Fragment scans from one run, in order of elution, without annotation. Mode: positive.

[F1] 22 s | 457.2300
(457.2301 100)|(439.2187 59)|(177.0558 31)|(273.0764 22)|(275.0768 19)
(367.2017 18)|(114.1021 16)|(440.2225 16)|(227.0727 13)|(421.2063 13)
(153.0563 10)|(245.0832 10)|(131.1285 10)|(229.0847 10)|(115.0859 9)
(219.0654 9)|(290.1499 9)|(403.1947 9)|(368.1896 8)|(349.1897 8)
(255.0654 8)|(362.1597 7)|(157.1077 7)|(386.1684 7)|(344.1447 6)
(422.2101 6)|(275.1149 6)|(291.0836 6)|(379.1966 5)|(405.1894 5)
(175.0729 5)|(243.0606 5)|(217.0892 4)|(314.1462 4)

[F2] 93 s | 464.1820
(305.1359 100)|(287.1268 13)|(265.1436 11)|(306.1393 6)|(247.1347 5)

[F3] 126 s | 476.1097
(163.0391 100)|(317.0818 44)|(185.0222 20)|(164.0434 13)

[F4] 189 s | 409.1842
(409.1835 100)|(293.0933 4)

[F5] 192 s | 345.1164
(345.1157 100)|(301.1287 29)|(293.0919 10)|(271.0390 9)|(259.1151 7)
(294.0923 7)|(302.1299 6)|(219.0180 5)|(275.0840 5)|(98.9735 5)
(85.0304 4)|(201.0081 4)|(161.0007 4)|(170.9947 4)|(283.1090 4)
(116.9847 4)

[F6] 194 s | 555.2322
(177.0548 100)|(511.2409 54)|(307.1775 54)|(555.2313 52)|(512.2415 15)
(290.1505 13)|(178.0583 12)|(308.1798 9)|(553.1550 6)|(145.0295 6)
(248.1292 5)|(131.1276 4)|(114.1043 4)|(305.1369 4)

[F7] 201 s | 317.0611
(177.0552 100)|(145.0293 62)|(149.0620 16)|(248.1287 11)|(305.0688 6)
(117.0328 5)|(98.9784 5)

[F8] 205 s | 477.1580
(477.1582 100)|(433.1685 89)|(434.1727 20)|(391.1529 12)|(403.0857 10)
(293.0887 8)|(474.2390 7)|(359.1000 7)|(415.1598 6)|(127.0424 5)
(435.1696 5)|(373.1497 4)|(275.0807 4)|(317.0876 4)|(345.1171 4)
(341.0836 4)|(385.0709 4)|(271.1190 4)|(475.2550 4)|(360.0960 4)

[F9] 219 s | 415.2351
(177.1273 100)|(235.1698 97)|(253.1784 25)|(236.1719 22)|(217.1577 20)
(161.1327 13)|(159.1182 11)|(178.1323 10)|(175.1478 7)|(105.0709 7)
(189.1645 6)|(85.0296 6)|(127.0408 6)|(199.1467 6)|(251.1255 5)
(111.0795 5)|(175.1140 5)|(165.0877 5)|(145.0505 5)|(109.0995 5)
(135.0807 5)|(133.1026 5)|(147.0835 5)|(119.0843 4)|(147.1161 4)
(253.1383 4)|(219.1786 4)

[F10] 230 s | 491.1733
(491.1736 100)|(447.1848 77)|(489.1568 41)|(445.1696 40)|(448.1873 19)
(405.1764 18)|(383.1692 18)|(283.1184 15)|(403.1583 15)|(359.1005 12)
(185.0442 11)|(403.0884 10)|(345.1194 9)|(446.1722 9)|(427.1492 9)
(307.1076 7)|(315.1378 6)|(286.1315 5)|(387.1677 5)|(385.1448 5)
(301.1298 5)

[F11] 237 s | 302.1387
(189.0547 100)|(243.0997 37)|(260.1276 19)|(131.0502 15)|(201.0562 14)
(187.0410 13)|(159.0447 11)|(190.0595 10)|(173.0580 8)|(175.0399 6)
(98.9756 6)|(244.1054 5)

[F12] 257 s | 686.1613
(295.0576 100)|(417.1024 23)|(603.1652 19)|(373.1133 16)|(273.0784 14)
(271.0620 13)|(645.1791 13)|(296.0667 11)|(293.0398 9)|(313.0948 9)
(379.0697 9)|(331.0936 7)|(353.0866 7)|(619.1365 6)

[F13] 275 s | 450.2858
(228.0874 100)|(154.0503 43)|(210.0759 16)|(229.0902 10)|(180.0664 7)
(155.0538 4)

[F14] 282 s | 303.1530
(303.1540 100)|(294.1473 41)|(265.1102 19)|(288.1477 14)|(256.1063 13)
(189.0576 10)|(250.1041 9)|(301.1036 7)|(207.0687 5)|(295.1485 5)
(211.0906 4)|(240.1155 4)|(191.0691 4)|(197.0746 4)|(212.0967 4)
(279.1406 4)|(192.0855 4)|(218.0992 4)|(260.1255 3)|(285.1428 3)
(289.1563 3)|(173.0654 3)|(187.0915 3)|(185.0588 3)|(255.1484 3)
(207.1059 3)|(182.0750 3)|(215.0708 3)|(226.1008 3)|(200.0833 3)
(281.1525 2)|(175.0921 2)|(70.0650 2)|(179.0526 2)|(204.0884 2)

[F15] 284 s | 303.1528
(303.1531 100)|(294.1470 45)|(265.1092 35)|(288.1472 25)|(256.1029 21)
(189.0535 18)|(301.1057 15)|(250.1038 11)|(243.1015 8)|(274.1435 8)
(187.0413 6)|(194.1184 6)|(221.1007 5)|(215.0715 5)|(228.1229 5)
(295.1531 5)|(196.0848 5)

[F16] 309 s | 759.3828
(759.3821 100)|(499.2308 75)|(612.3168 75)|(256.1453 74)|(284.1392 72)
(471.2373 49)|(731.3845 48)|(584.3185 39)|(371.1706 33)|(646.2988 30)
(428.1941 29)|(732.3881 28)|(500.2306 24)|(618.3135 22)|(329.1811 19)
(472.2396 18)|(216.0999 18)|(285.1443 18)|(125.0700 18)|(357.1525 17)
(613.3200 17)|(585.3215 17)|(617.3112 16)|(159.0929 15)|(313.1517 15)
(410.1804 14)|(372.1785 13)|(331.1427 12)|(470.2410 11)|(476.2531 11)
(242.1496 11)|(741.3665 11)|(481.2209 11)|(594.3036 10)|(573.2939 10)
(257.1494 10)

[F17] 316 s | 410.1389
(280.0865 100)|(254.0708 57)|(263.0757 49)|(289.0915 38)|(177.0497 22)
(237.0595 22)|(189.0551 21)|(228.0553 14)|(255.0616 10)|(246.0558 8)
(335.0806 8)|(245.0649 7)|(168.0448 7)|(317.0708 7)|(281.0879 6)
(159.0406 5)|(131.0491 5)|(172.0515 5)|(271.0801 5)|(219.0497 4)
(269.0754 4)

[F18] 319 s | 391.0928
(224.0080 100)|(203.0350 83)|(225.0151 70)|(193.1186 25)|(283.0955 25)
(135.1171 24)|(153.1292 19)|(265.0831 19)|(148.9969 18)|(295.0153 11)
(223.0599 11)|(189.0576 10)|(204.0394 9)|(277.0014 8)|(243.1037 8)
(242.0128 7)|(240.9808 6)|(258.9913 6)|(107.0869 6)|(391.0900 5)
(110.9752 5)|(95.0884 4)|(249.0269 4)

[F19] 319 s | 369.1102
(203.0347 100)|(243.1025 73)|(189.0538 65)|(153.1282 21)|(175.0387 17)
(187.0409 17)|(159.0436 15)|(201.0557 12)|(131.0517 11)|(190.0600 11)
(147.0454 11)|(244.1036 8)|(173.0598 8)|(135.1145 7)|(81.0692 6)
(135.1303 5)|(261.1173 5)|(213.0514 5)|(107.0850 5)

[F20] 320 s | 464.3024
(228.0870 100)|(154.0502 40)|(229.0906 16)|(210.0767 14)

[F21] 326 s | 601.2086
(601.2078 100)|(383.0921 17)|(385.0899 9)|(297.0583 7)|(299.0534 5)
(155.0826 4)|(384.0976 4)|(559.1570 4)|(255.0071 3)|(281.1165 2)
(109.0754 2)|(561.1558 2)|(299.1258 2)|(158.9759 2)|(283.0958 2)
(160.9748 2)|(298.0643 2)|(343.0492 2)|(386.0915 1)|(85.0298 1)

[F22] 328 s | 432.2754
(432.2758 100)|(228.0872 76)|(154.0504 12)|(229.0896 11)|(210.0754 3)

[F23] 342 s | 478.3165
(228.0871 100)|(154.0502 36)|(229.0903 13)|(210.0764 12)

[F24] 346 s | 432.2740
(228.0873 100)|(154.0499 56)|(210.0777 15)|(229.0889 10)|(180.0650 5)
(164.0706 5)|(155.0546 5)

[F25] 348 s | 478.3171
(228.0870 100)|(154.0504 30)|(229.0902 11)|(210.0765 11)

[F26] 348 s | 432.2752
(228.0872 100)|(154.0500 60)|(210.0768 16)|(229.0907 11)|(180.0661 8)
(155.0534 5)|(164.0713 4)

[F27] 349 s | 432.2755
(228.0872 100)|(154.0504 71)|(210.0766 20)|(229.0902 12)|(180.0658 8)
(155.0530 6)|(138.0917 5)|(164.0708 5)|(138.0559 5)

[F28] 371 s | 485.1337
(148.9974 100)|(283.1081 75)|(485.1331 36)|(284.1129 27)|(135.1188 25)
(224.0089 22)|(225.0165 21)|(203.1078 16)|(175.1111 13)|(215.0490 9)
(248.0406 9)|(359.1269 9)|(216.0497 8)|(108.0548 7)|(226.0178 5)
(377.1351 5)|(127.0383 4)

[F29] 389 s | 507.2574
(287.1467 100)|(507.2569 44)|(288.1519 22)|(267.0975 16)|(245.1169 10)
(189.0543 10)|(393.1934 6)|(246.1217 4)

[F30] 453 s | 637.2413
(435.2145 100)|(436.2182 29)|(637.2424 25)|(283.0934 13)|(212.0458 5)
(437.2184 5)

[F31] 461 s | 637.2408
(484.1134 100)|(485.1187 43)|(435.2141 25)|(637.2416 25)|(283.0935 24)
(267.0994 24)|(240.0030 21)|(251.0700 14)|(196.0134 13)|(241.0100 12)
(486.1221 8)|(298.0804 7)|(244.0331 6)|(225.0151 5)|(212.0445 5)
(295.0561 4)|(436.2256 4)|(265.0849 4)

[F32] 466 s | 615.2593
(243.1020 100)|(203.0346 58)|(189.0561 31)|(153.1275 20)|(244.1049 14)
(201.0531 8)|(204.0370 8)|(187.0399 7)|(135.1159 6)|(175.0387 6)
(215.0355 6)

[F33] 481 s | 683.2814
(283.0942 100)|(683.2845 100)|(484.1144 73)|(485.1184 29)|(240.0035 24)
(284.0956 19)|(622.0251 7)|(423.1754 7)|(329.1358 6)|(424.1799 6)
(196.0131 6)|(298.0817 6)|(481.2587 5)

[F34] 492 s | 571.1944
(203.0349 100)|(217.0499 50)|(153.1286 15)|(135.1167 12)|(204.0388 9)
(218.0523 9)|(215.0345 7)

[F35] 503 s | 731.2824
(578.1561 100)|(579.1599 46)|(731.2834 36)|(376.1282 27)|(377.1372 23)
(224.0081 22)|(225.0148 20)|(530.2556 13)|(529.2516 12)|(580.1658 11)
(184.0712 9)|(361.1461 8)|(378.1440 7)|(196.0141 6)|(601.5316 4)

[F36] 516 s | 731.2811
(578.1548 100)|(377.1372 89)|(731.2823 50)|(579.1595 43)|(378.1395 20)
(225.0171 18)|(529.2549 18)|(376.1289 16)|(530.2659 15)|(224.0077 15)
(241.0112 11)|(580.1614 10)|(196.0158 7)|(184.0725 7)|(240.0050 7)
(242.0169 6)|(375.1213 6)|(361.1451 5)

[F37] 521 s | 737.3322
(737.3297 100)|(538.1605 72)|(539.1652 39)|(383.1862 12)|(240.0067 12)
(540.1652 11)|(377.1283 10)|(423.1686 8)|(337.1342 7)|(185.0207 6)
(355.1882 6)|(184.0700 5)

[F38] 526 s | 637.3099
(581.2423 100)|(525.1808 37)|(637.3063 32)|(582.2466 28)|(393.0892 23)
(337.0258 21)|(394.0891 8)|(526.1863 7)|(239.0459 5)|(295.1089 5)
(583.2471 5)|(338.0293 4)

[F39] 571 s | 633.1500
(633.1503 100)|(357.0670 17)|(223.0652 11)|(356.0707 10)|(355.0734 10)
(301.0612 8)|(299.0660 7)|(225.0615 6)|(358.0688 6)|(285.0099 6)
(287.0118 5)|(361.0278 4)|(224.0631 4)|(286.0098 4)|(373.1017 4)
(281.0504 4)|(300.0615 4)|(283.0516 4)|(431.0884 3)|(207.0320 3)
(226.0538 3)|(73.0490 2)|(360.0296 2)|(371.1042 2)|(227.0386 2)
(266.9972 2)|(375.0854 2)|(359.0652 2)|(282.0479 2)|(372.1030 2)
(288.0093 2)|(343.0181 2)|(362.0308 1)|(430.0918 1)|(268.9925 1)
(149.0403 1)

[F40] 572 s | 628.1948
(355.0699 100)|(223.0643 49)|(299.0628 47)|(285.0104 38)|(356.0715 28)
(225.0441 22)|(359.0300 20)|(357.0669 20)|(281.0532 18)|(371.1021 18)
(224.0669 13)|(266.9991 12)|(300.0652 10)|(286.0057 10)|(360.0302 9)
(301.0621 8)|(341.0188 8)|(73.0471 8)|(372.0984 8)|(429.0840 7)
(361.0266 6)|(430.0869 6)|(167.0524 6)|(282.0537 5)|(625.0352 5)
(287.0126 5)|(226.0452 5)|(445.1221 5)|(283.0386 4)

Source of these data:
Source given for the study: food metagenome
Instrument: maXis
This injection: food category: food_source_plant; material: Pomelo_peel; extract: ethanol-water (19:1); method: C18 reverse phase UHPLC, ESI positive, Bruker maXis impact HD; setting: solid material, frozen
Title: GFOP - Food - Beverage - Data set 1
Tags: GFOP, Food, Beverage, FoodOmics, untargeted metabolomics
